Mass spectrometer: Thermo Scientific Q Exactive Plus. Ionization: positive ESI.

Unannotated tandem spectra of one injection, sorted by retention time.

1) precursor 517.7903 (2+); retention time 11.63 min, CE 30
STRONG, >15%:
73.0288, 80.0546, 87.0440, 88.0230, 89.0596, 110.0361, 133.0857, 149.0232, 163.0388, 177.1120, 193.0493, 207.0651
WEAK, <15%:
102.0675, 385.0902

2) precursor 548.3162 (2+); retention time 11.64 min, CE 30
STRONG, >15%:
87.0441, 89.0597, 110.0361, 133.0857, 163.0388, 177.1119, 207.0650
WEAK, <15%:
80.0546, 88.0231, 102.0675, 193.0493, 208.0684, 221.1383, 872.5412

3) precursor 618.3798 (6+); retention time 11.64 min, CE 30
STRONG, >15%:
265.1645, 281.1020, 282.1052, 283.1750, 309.1909, 325.1283, 369.1544, 413.1800
WEAK, <15%:
263.0919, 273.6782, 307.1175, 326.1321, 327.2009, 353.2168

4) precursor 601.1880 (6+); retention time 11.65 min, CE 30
STRONG, >15%:
281.1020, 299.1391, 601.1890
WEAK, <15%:
251.6647, 265.1645, 283.1751, 285.1236, 301.1544, 303.1339, 309.1913, 325.1283, 327.2021, 369.1545, 413.1814

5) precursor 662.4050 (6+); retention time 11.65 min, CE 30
STRONG, >15%:
281.1021, 282.1063, 283.1749, 309.1913, 325.1287, 369.1546, 413.1805, 659.5684
WEAK, <15%:
273.6771, 326.1314, 327.2005, 353.2164, 656.7349, 659.4034

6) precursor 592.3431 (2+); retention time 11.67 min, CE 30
STRONG, >15%:
87.0441, 88.0232, 89.0597, 102.0675, 110.0362, 133.0858, 163.0389, 177.1121, 207.0652
WEAK, <15%:
124.0806, 146.0936, 149.0234, 193.0496, 221.1384

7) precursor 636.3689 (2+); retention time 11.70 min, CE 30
STRONG, >15%:
88.0231, 89.0597, 102.0674, 110.0361, 133.0857, 163.0388, 177.1119, 193.0493, 207.0651, 221.1383
WEAK, <15%:
103.0388, 124.0805, 149.0233, 237.0756

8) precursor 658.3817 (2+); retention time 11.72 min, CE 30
STRONG, >15%:
110.0361, 133.0857, 163.0388, 177.1120, 193.0494, 207.0651
WEAK, <15%:
102.0674, 117.0909, 124.0805, 149.0233, 221.1383, 237.0756, 281.1020, 658.3812

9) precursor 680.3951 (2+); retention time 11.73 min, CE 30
STRONG, >15%:
110.0361, 133.0857, 163.0388, 177.1120, 207.0651
WEAK, <15%:
102.0674, 117.0908, 124.0805, 149.0234, 193.0494, 208.0685, 221.1381, 237.0756, 680.3954

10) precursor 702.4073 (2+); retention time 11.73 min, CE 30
STRONG, >15%:
110.0361, 133.0857, 163.0388, 177.1120, 207.0651, 702.4077
WEAK, <15%:
102.0674, 117.0908, 193.0494, 208.0686, 221.1384, 237.0754, 693.8941, 1180.7301

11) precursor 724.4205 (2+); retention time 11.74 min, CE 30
STRONG, >15%:
110.0361, 133.0857, 163.0388, 207.0651, 724.4219
WEAK, <15%:
102.0674, 117.0908, 124.0805, 177.1120, 193.0494, 208.0684, 221.1381, 237.0755, 715.9081

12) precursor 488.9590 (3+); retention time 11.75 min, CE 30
STRONG, >15%:
110.0362, 133.0858, 163.0389, 177.1124, 207.0652
WEAK, <15%:
102.0677, 121.0648, 124.0806, 149.0237, 165.0916, 193.0500, 208.0688, 221.1377, 612.8814

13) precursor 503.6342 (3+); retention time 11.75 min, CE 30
STRONG, >15%:
133.0858, 163.0389, 207.0652
WEAK, <15%:
110.0361, 164.0423, 177.1121, 193.0494, 199.1254, 208.0688, 221.1384, 237.0759, 409.1821, 634.8932, 643.4039

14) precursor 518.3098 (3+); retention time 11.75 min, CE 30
STRONG, >15%:
133.0857, 163.0387, 207.0650
WEAK, <15%:
110.0361, 164.0420, 177.1120, 193.0494, 199.1251, 208.0684, 221.1384, 237.0756, 656.9037, 657.4060, 665.4182

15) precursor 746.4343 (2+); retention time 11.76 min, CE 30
STRONG, >15%:
110.0361, 133.0857, 163.0388, 177.1119, 207.0651, 746.4337
WEAK, <15%:
117.0545, 117.0908, 149.0233, 193.0493, 208.0684, 221.1382, 237.0755, 281.1016

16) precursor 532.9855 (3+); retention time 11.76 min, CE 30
STRONG, >15%:
133.0858, 163.0388, 207.0651
WEAK, <15%:
110.0361, 124.0807, 164.0423, 177.1120, 193.0493, 199.1250, 208.0686, 221.1383, 678.9177, 679.4179, 687.4324

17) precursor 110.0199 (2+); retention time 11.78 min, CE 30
STRONG, >15%:
97.4250
WEAK, <15%:
52.1494, 76.6893, 85.9392, 88.8472, 98.9458, 113.0320

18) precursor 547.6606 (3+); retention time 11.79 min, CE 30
STRONG, >15%:
121.0647, 124.0805, 133.0858, 149.0233, 163.0389, 177.1122, 193.0494, 207.0652, 221.1381, 237.0757
WEAK, <15%:
117.0909, 199.1249, 208.0683, 281.1017

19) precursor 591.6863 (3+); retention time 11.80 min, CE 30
STRONG, >15%:
133.0859, 149.0234, 163.0390, 177.1121, 193.0496, 207.0653, 221.1386, 237.0759
WEAK, <15%:
124.0807, 199.1251, 208.0688, 281.1024, 343.1652, 775.4840

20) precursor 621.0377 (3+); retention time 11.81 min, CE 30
STRONG, >15%:
133.0858, 149.0233, 163.0389, 177.1121, 193.0495, 207.0652, 221.1385, 237.0757, 281.1018, 325.1286
WEAK, <15%:
146.0938, 155.0990, 176.0755, 199.1251

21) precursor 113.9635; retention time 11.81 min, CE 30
STRONG, >15%:
54.7191, 61.6410, 73.2055, 90.6390, 95.3098, 97.1687, 97.4199, 97.4267

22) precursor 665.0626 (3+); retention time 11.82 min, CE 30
STRONG, >15%:
146.0936, 149.0233, 163.0389, 177.1120, 193.0494, 199.1252, 207.0652, 221.1384, 237.0757, 281.1020, 325.1283, 369.1543
WEAK, <15%:
176.0753, 238.0791

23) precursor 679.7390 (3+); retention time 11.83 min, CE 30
STRONG, >15%:
149.0234, 163.0390, 177.1121, 193.0496, 207.0654, 221.1386, 237.0759, 281.1021, 325.1288
WEAK, <15%:
146.0938, 199.1253, 208.0688, 238.0794, 369.1544

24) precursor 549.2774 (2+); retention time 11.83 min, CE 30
STRONG, >15%:
87.0441, 89.0597, 110.0362, 133.0858, 149.0234, 177.1120, 193.0495, 206.0574, 207.0652, 237.0757, 385.0916, 429.1179
WEAK, <15%:
88.0232, 435.7384

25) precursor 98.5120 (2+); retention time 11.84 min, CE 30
STRONG, >15%:
57.9353, 67.9219, 72.9376, 79.0544, 81.0700, 87.0040, 90.9476, 113.9635, 131.9739
WEAK, <15%:
56.9427, 67.9260, 88.0043, 96.0091, 98.5122

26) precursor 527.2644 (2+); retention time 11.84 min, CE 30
STRONG, >15%:
73.0288, 87.0441, 89.0597, 110.0362, 133.0858, 149.0234, 177.1119, 184.0442, 193.0495, 206.0573, 207.0652, 237.0757, 385.0921, 429.1174

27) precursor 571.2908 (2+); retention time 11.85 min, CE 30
STRONG, >15%:
87.0441, 89.0597, 110.0361, 133.0858, 149.0233, 177.1120, 193.0494, 206.0574, 207.0651, 237.0757, 385.0915, 429.1177
WEAK, <15%:
457.7510, 553.7718

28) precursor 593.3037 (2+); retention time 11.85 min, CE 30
STRONG, >15%:
87.0441, 89.0597, 110.0361, 133.0858, 149.0233, 177.1120, 193.0494, 206.0573, 207.0651, 237.0756, 385.0915, 429.1176, 575.7856
WEAK, <15%:
88.0231

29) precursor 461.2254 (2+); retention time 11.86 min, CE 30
STRONG, >15%:
89.0597, 184.0442, 206.0574, 206.5591, 347.1406
WEAK, <15%:
110.0364, 133.0856, 193.0494, 325.1281, 347.6438, 369.1552, 385.0915, 443.1872, 473.1429

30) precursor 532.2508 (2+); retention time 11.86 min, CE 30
STRONG, >15%:
87.0441, 89.0597, 110.0362, 133.0858, 149.0234, 177.1120, 184.0441, 193.0494, 206.0574, 206.5589, 207.0652, 237.0757, 385.0918, 429.1178

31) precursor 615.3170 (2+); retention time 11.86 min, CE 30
STRONG, >15%:
87.0441, 89.0597, 110.0362, 133.0858, 149.0234, 177.1121, 193.0495, 206.0574, 207.0652, 237.0758, 385.0916, 429.1179
WEAK, <15%:
88.0232, 184.0442

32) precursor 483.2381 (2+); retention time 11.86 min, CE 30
STRONG, >15%:
89.0597, 117.0909, 162.1124, 206.0573
WEAK, <15%:
133.0858, 175.1328, 184.0441, 206.5592, 325.1284, 347.1411, 369.1544, 385.0915, 424.1783, 429.1176

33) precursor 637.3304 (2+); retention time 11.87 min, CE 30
STRONG, >15%:
89.0597, 110.0362, 133.0858, 149.0233, 177.1120, 184.0442, 193.0495, 206.0574, 207.0651, 237.0757, 385.0915, 429.1177
WEAK, <15%:
102.0674, 619.8122

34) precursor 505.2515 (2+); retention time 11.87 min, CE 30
STRONG, >15%:
89.0597, 133.0858, 184.0441, 206.0574, 206.5591, 385.0913
WEAK, <15%:
193.0496, 347.1412, 369.1541, 377.6672, 391.1673, 399.6807, 429.1183, 473.1438

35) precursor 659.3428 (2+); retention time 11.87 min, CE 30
STRONG, >15%:
102.0675, 110.0362, 133.0858, 149.0234, 177.1121, 184.0442, 193.0495, 206.0574, 207.0652, 221.1385, 237.0757, 385.0916, 429.1179, 473.1441

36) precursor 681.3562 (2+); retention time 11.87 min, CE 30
STRONG, >15%:
102.0675, 110.0362, 133.0858, 149.0234, 177.1121, 184.0442, 193.0495, 206.0574, 221.1385, 237.0757, 385.0916, 429.1178, 473.1438
WEAK, <15%:
206.5591

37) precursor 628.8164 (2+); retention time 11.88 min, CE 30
STRONG, >15%:
87.0441, 89.0597, 102.0675, 110.0362, 133.0858, 149.0233, 177.1121, 184.0442, 193.0495, 206.0574, 206.5592, 237.0757, 385.0917, 429.1176

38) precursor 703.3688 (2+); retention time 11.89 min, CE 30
STRONG, >15%:
102.0675, 110.0362, 133.0858, 149.0233, 177.1120, 184.0442, 193.0495, 206.0574, 221.1385, 237.0757, 385.0916, 429.1178, 473.1442
WEAK, <15%:
206.5591

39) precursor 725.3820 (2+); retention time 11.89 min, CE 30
STRONG, >15%:
102.0675, 110.0362, 133.0858, 149.0234, 177.1121, 184.0442, 193.0495, 206.0575, 206.5592, 221.1386, 237.0758, 385.0918, 429.1180, 473.1443

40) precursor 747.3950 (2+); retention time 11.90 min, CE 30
STRONG, >15%:
110.0362, 133.0858, 149.0234, 177.1121, 184.0443, 193.0495, 206.0575, 206.5591, 221.1385, 237.0757, 385.0918, 429.1180, 473.1441
WEAK, <15%:
117.0910

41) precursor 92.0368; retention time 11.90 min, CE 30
STRONG, >15%:
52.0188, 59.9307, 79.9969, 89.0019

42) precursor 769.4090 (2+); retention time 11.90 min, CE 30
STRONG, >15%:
110.0362, 133.0858, 149.0234, 177.1121, 184.0442, 193.0495, 206.0574, 206.5592, 221.1385, 237.0758, 385.0918, 429.1179, 473.1442, 769.4117

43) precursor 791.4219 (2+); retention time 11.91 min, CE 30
STRONG, >15%:
110.0362, 133.0858, 149.0234, 177.1120, 184.0442, 193.0495, 206.0574, 206.5591, 221.1383, 237.0757, 385.0917, 429.1178, 473.1444, 791.4246

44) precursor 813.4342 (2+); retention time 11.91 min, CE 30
STRONG, >15%:
133.0858, 149.0233, 177.1121, 184.0442, 193.0495, 206.0574, 206.5590, 221.1385, 237.0758, 385.0916, 429.1179, 430.1214, 473.1442, 813.4428

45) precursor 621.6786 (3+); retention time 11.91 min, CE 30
STRONG, >15%:
133.0857, 149.0233, 177.1120, 184.0441, 193.0494, 206.0573, 206.5591, 237.0757, 385.0918, 429.1179
WEAK, <15%:
162.0310, 199.1250, 221.1384, 473.1443

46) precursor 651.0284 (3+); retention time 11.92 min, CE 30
STRONG, >15%:
149.0233, 177.1120, 184.0441, 193.0494, 206.0573, 206.5590, 237.0756, 385.0916, 429.1176
WEAK, <15%:
162.0311, 199.1251, 221.1384, 281.1018, 473.1440

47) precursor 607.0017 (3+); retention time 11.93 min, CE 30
STRONG, >15%:
133.0857, 149.0232, 177.1120, 184.0441, 193.0493, 206.0573, 206.5590, 385.0916
WEAK, <15%:
162.0309, 199.1252, 221.1382, 237.0756, 429.1177, 473.1439

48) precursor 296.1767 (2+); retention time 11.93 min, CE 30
STRONG, >15%:
60.0813, 67.0547, 81.0700, 85.0285, 95.0854, 296.1776
WEAK, <15%:
79.0544, 91.0541, 93.0698, 105.0696, 119.0854, 121.1008, 144.1016, 235.6665

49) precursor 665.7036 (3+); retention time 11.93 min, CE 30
STRONG, >15%:
177.1121, 184.0442, 193.0495, 206.0574, 206.5591, 237.0759, 385.0918, 429.1180
WEAK, <15%:
149.0234, 162.0311, 199.1253, 221.1385, 281.1018, 473.1442

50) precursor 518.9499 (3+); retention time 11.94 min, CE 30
STRONG, >15%:
133.0858, 184.0442, 193.0495, 206.0574, 206.5591, 385.0912
WEAK, <15%:
110.0362, 149.0232, 162.0311, 177.1122, 184.5456, 386.0949, 429.1180, 473.1444

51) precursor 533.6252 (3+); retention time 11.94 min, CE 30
STRONG, >15%:
133.0858, 184.0442, 206.0575, 206.5592
WEAK, <15%:
149.0233, 162.0312, 177.1121, 184.5459, 193.0495, 207.0647, 221.1386, 385.0918, 429.1177, 473.1442

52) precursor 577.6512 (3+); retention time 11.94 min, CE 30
STRONG, >15%:
133.0858, 177.1121, 184.0441, 193.0495, 206.0574, 206.5591, 385.0918
WEAK, <15%:
149.0235, 162.0312, 184.5457, 207.0641, 221.1383, 429.1180, 473.1443

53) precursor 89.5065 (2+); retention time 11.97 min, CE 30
STRONG, >15%:
72.9375, 87.0041, 98.5119, 113.9636, 131.9741
WEAK, <15%:
55.9350, 75.4964, 77.9989, 87.5058, 89.5066, 96.0092, 108.9582, 115.9639, 154.9902

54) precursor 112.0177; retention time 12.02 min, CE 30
STRONG, >15%:
70.6598, 102.3306

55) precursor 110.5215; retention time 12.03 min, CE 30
STRONG, >15%:
70.6731, 97.4246

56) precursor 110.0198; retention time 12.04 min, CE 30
STRONG, >15%:
57.5037, 62.5014, 80.6981, 81.9798

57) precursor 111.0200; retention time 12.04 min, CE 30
STRONG, >15%:
58.8289, 68.2320, 71.0976, 97.4209, 97.4268, 99.8188, 109.0744

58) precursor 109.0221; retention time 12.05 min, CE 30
STRONG, >15%:
50.1030, 67.9278, 97.4236
WEAK, <15%:
51.5317, 52.0585, 64.6333, 85.6895, 96.9350

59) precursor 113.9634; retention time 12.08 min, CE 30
STRONG, >15%:
51.2625, 55.0215, 97.4227

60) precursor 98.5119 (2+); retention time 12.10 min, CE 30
STRONG, >15%:
56.9428, 57.9354, 68.0514, 72.9376, 81.0700, 87.0041, 88.0042, 90.9477, 96.0091, 98.5117, 113.9636, 116.9717, 131.9741
WEAK, <15%:
79.0544
